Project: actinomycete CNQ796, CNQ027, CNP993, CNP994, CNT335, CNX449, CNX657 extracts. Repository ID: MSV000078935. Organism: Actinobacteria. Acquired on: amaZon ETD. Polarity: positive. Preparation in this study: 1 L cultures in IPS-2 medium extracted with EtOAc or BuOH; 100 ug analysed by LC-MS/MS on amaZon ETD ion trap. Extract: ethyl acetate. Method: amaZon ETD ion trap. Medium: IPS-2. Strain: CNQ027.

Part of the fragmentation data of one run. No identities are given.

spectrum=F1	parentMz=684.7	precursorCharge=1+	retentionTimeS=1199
[413.2 3]
[485.3 10]
[486.2 2]
[569.4 4]
[570.4 1]
[611.3 4]
[612.4 3]
[623.4 1]
[641.4 100]
[641.7 14]
[642.3 32]
[642.6 5]
[643.3 8]
[665.3 1]

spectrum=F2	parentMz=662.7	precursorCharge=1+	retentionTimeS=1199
[225.2 2]
[296.2 6]
[314.3 17]
[315.3 4]
[318.2 3]
[349.3 2]
[443.3 7]
[460.3 2]
[461.3 19]
[462.3 3]
[501.3 11]
[502.3 4]
[519.3 7]
[523.6 2]
[572.3 3]
[583.4 4]
[584.4 5]
[601.4 5]
[625.4 8]
[626.4 59]
[626.7 2]
[627.3 25]
[627.6 3]
[628.4 4]
[643.4 15]
[644.4 100]
[645.3 29]
[646.4 3]

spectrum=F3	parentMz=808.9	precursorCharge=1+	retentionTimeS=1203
[379.4 2]
[405.4 3]
[423.4 14]
[424.4 4]
[603.7 5]
[625.6 100]
[625.9 6]
[626.5 45]
[626.8 5]
[627.6 10]
[686.5 2]
[700.6 3]
[749.6 55]
[749.9 3]
[750.6 20]
[750.8 4]
[751.6 7]
[763.6 3]
[764.6 2]
[785.6 4]
[786.1 3]
[786.5 3]
[790.1 7]
[790.6 4]
[799.1 51]
[799.6 48]
[800.1 22]
[800.6 7]

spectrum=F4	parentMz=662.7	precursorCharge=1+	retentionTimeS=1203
[242.2 2]
[268.2 2]
[296.2 6]
[314.2 20]
[315.3 2]
[318.2 4]
[349.2 2]
[443.3 3]
[460.3 3]
[461.3 15]
[462.3 3]
[501.3 8]
[502.3 2]
[519.3 4]
[523.5 2]
[572.3 2]
[583.4 6]
[584.3 2]
[601.4 2]
[625.4 7]
[626.4 56]
[627.4 20]
[628.4 6]
[643.4 11]
[644.4 100]
[644.7 3]
[645.3 27]
[646.4 4]

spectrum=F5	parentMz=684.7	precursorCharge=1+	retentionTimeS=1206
[413.2 2]
[485.2 10]
[486.2 3]
[569.3 4]
[570.3 2]
[611.3 5]
[612.3 2]
[623.4 1]
[641.4 100]
[641.6 11]
[642.3 39]
[642.7 2]
[643.3 10]
[665.4 2]
[666.2 1]

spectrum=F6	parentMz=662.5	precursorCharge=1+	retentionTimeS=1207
[268.3 2]
[296.2 7]
[314.2 23]
[315.2 2]
[318.2 3]
[349.2 2]
[443.3 5]
[460.2 3]
[461.2 14]
[462.3 3]
[501.3 13]
[502.3 4]
[519.3 6]
[523.6 3]
[572.4 3]
[583.4 4]
[584.3 2]
[601.4 3]
[619.4 2]
[625.4 8]
[626.4 66]
[626.7 4]
[627.4 30]
[628.4 7]
[643.4 11]
[644.4 100]
[645.4 31]
[646.3 4]

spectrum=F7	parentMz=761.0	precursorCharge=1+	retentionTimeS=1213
[250.8 14]
[480.4 100]
[481.4 33]
[498.4 21]
[556.7 14]
[574.6 14]
[587.6 17]
[615.1 10]
[624.8 10]
[627.1 11]
[643.6 21]
[645.3 13]
[662.7 11]
[664.6 16]
[684.5 12]
[690.9 11]
[692.8 30]
[697.6 11]
[715.3 10]
[718.9 12]
[724.3 15]
[727.5 31]
[737.1 11]
[741.5 15]
[742.4 12]
[747.3 12]
[758.6 25]
[759.1 30]

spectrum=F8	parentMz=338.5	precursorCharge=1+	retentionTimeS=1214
[125.5 3]
[149.5 6]
[163.4 4]
[177.3 5]
[191.4 3]
[212.4 4]
[221.4 3]
[226.3 8]
[240.3 6]
[247.4 4]
[251.3 7]
[254.4 4]
[255.3 2]
[265.3 3]
[268.3 5]
[279.1 1]
[282.4 4]
[283.2 1]
[297.3 3]
[302.4 4]
[303.4 99]
[303.7 5]
[304.4 23]
[319.3 2]
[320.4 11]
[321.4 100]
[321.6 8]
[322.4 22]

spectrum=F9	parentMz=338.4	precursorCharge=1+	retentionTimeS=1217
[121.5 3]
[135.5 4]
[136.9 3]
[139.5 3]
[149.4 6]
[163.5 6]
[177.4 4]
[191.4 5]
[207.3 3]
[219.5 4]
[223.3 2]
[240.3 5]
[241.2 2]
[247.4 3]
[251.3 2]
[254.3 7]
[265.4 4]
[268.4 5]
[282.4 5]
[302.3 5]
[303.4 100]
[303.7 6]
[304.4 18]
[319.4 5]
[320.3 4]
[321.4 100]
[321.7 4]
[322.4 20]

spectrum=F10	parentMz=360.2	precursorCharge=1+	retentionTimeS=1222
[177.4 4]
[207.2 10]
[208.3 5]
[227.1 5]
[243.0 1]
[247.1 1]
[249.9 1]
[259.3 2]
[261.1 2]
[268.4 1]
[273.2 1]
[283.2 19]
[283.4 8]
[284.2 4]
[301.2 2]
[313.0 1]
[324.9 2]
[338.1 3]
[340.1 2]
[341.3 100]
[341.6 9]
[342.4 20]
[343.3 5]
[345.3 2]
[347.3 1]

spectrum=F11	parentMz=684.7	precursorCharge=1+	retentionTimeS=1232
[413.2 3]
[414.3 1]
[485.3 10]
[486.3 3]
[569.3 3]
[570.4 1]
[611.3 6]
[612.3 2]
[641.4 100]
[641.6 15]
[642.3 36]
[642.5 5]
[643.3 8]
[644.3 1]
[666.6 1]

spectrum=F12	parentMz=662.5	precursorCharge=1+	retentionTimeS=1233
[296.2 5]
[314.2 20]
[315.2 3]
[318.2 5]
[349.2 2]
[443.2 6]
[443.5 2]
[444.2 2]
[461.3 15]
[462.3 3]
[501.3 11]
[502.3 4]
[519.3 4]
[523.5 6]
[583.4 3]
[601.3 4]
[603.5 2]
[625.4 11]
[626.4 72]
[627.4 23]
[627.6 2]
[628.3 5]
[643.4 11]
[644.4 100]
[644.6 10]
[645.3 31]
[646.4 6]
[660.6 2]
